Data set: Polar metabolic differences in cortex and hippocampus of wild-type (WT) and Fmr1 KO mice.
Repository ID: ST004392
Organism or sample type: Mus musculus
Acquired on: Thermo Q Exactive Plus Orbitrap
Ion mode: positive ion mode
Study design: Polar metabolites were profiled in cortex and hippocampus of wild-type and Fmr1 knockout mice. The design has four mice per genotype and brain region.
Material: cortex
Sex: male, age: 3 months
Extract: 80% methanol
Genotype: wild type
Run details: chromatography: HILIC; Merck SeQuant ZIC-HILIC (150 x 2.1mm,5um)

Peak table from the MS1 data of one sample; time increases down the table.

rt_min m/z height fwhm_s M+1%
1.73 295.226 1.9e5 19 -
1.73 267.195 1.9e5 14 -
1.73 621.303 1.7e5 27 43
1.73 502.293 1.6e5 22 -
1.73 910.487 1.5e5 23 77
1.73 921.499 1.5e5 19 -
1.73 279.232 1.5e5 16 -
1.73 990.339 1.0e5 7 -
1.73 282.279 1.0e5 39 -
1.73 102.165 8.8e4 13 -
1.73 280.263 8.2e4 16 -
1.73 505.411 6.2e4 6 -
1.75 764.606 2.8e5 36 -
1.75 269.211 2.0e5 17 -
1.75 286.237 1.6e5 36 -
1.75 272.258 1.6e5 30 -
1.75 452.221 8.1e4 6 -
1.77 570.282 3.3e5 27 -
1.77 299.200 3.0e5 14 -
1.77 526.293 2.2e5 24 33
1.77 603.293 1.8e5 23 -
1.77 253.180 1.6e5 14 -
1.77 555.293 1.6e5 24 -
1.77 297.242 1.4e5 26 -
1.77 759.637 1.3e5 39 -
1.77 329.127 1.2e5 12 -
1.77 304.175 1.1e5 24 -
1.77 253.216 1.1e5 20 -
1.77 311.221 1.0e5 19 -
1.77 83.086 9.0e4 71 -
1.77 816.646 8.4e4 30 -
1.77 313.237 8.1e4 16 -
1.77 277.216 7.3e4 14 -
1.77 269.138 7.2e4 14 -
1.80 292.202 3.0e5 16 -
1.80 233.153 2.4e5 13 -
1.80 352.248 2.3e5 13 -
1.80 525.374 2.1e5 35 -
1.80 544.339 2.1e5 30 43
1.80 269.175 1.7e5 16 -
1.80 454.292 1.6e5 26 -
1.80 480.308 1.5e5 27 -
1.80 191.143 1.4e5 23 -
1.80 135.117 1.3e5 29 -
1.80 265.180 1.2e5 26 -
1.80 161.132 1.2e5 30 -
1.80 562.302 1.0e5 10 -
1.80 734.622 8.6e4 13 -
1.80 596.356 8.0e4 22 -
1.80 217.122 7.7e4 22 -
1.80 175.148 7.4e4 19 -
1.80 203.143 7.4e4 14 -
1.80 293.211 7.4e4 13 -
1.80 610.371 6.9e4 17 -
1.80 402.249 6.0e4 14 -
1.82 113.060 3.2e5 23 -
1.82 200.201 2.9e5 22 -
1.82 343.107 2.5e5 13 -
1.82 272.185 2.3e5 14 -
1.82 494.324 1.8e5 23 -
1.82 239.164 1.8e5 13 -
1.82 274.165 1.7e5 17 -
1.82 272.222 1.6e5 13 -
1.82 125.096 1.5e5 27 -
1.82 398.290 1.4e5 10 -
1.82 214.216 1.4e5 19 -
1.82 271.154 1.3e5 25 -
1.82 251.200 1.3e5 22 -
1.82 223.169 1.2e5 20 -
1.82 283.190 1.2e5 23 -
1.82 237.185 1.0e5 17 -
1.82 342.248 1.0e5 10 -
1.82 257.175 8.9e4 10 -
1.82 271.227 8.2e4 16 -
1.82 249.185 8.2e4 20 -
1.85 195.102 2.8e5 20 -
1.85 195.138 2.4e5 26 -
1.85 111.081 2.0e5 25 -
1.85 225.148 1.9e5 16 -
1.85 137.096 1.9e5 25 -
1.85 244.227 1.6e5 20 -
1.85 254.211 1.5e5 13 -
1.85 400.342 1.4e5 25 -
1.85 167.070 1.4e5 26 -
1.85 221.153 1.4e5 19 -
1.85 267.159 1.3e5 26 -
1.85 302.196 1.1e5 13 -
1.85 228.196 1.1e5 17 -
1.85 342.212 1.0e5 7 -
1.85 175.112 9.5e4 29 -
1.85 193.159 9.2e4 17 -
1.85 281.175 8.8e4 16 -
1.85 320.207 8.8e4 10 -
1.85 285.170 8.4e4 16 -
1.85 295.190 8.2e4 19 -
1.85 147.065 7.3e4 9 -
1.85 137.133 7.0e4 17 -
1.85 173.133 6.3e4 22 -
1.85 298.274 5.8e4 17 -
1.87 251.128 4.8e5 10 -
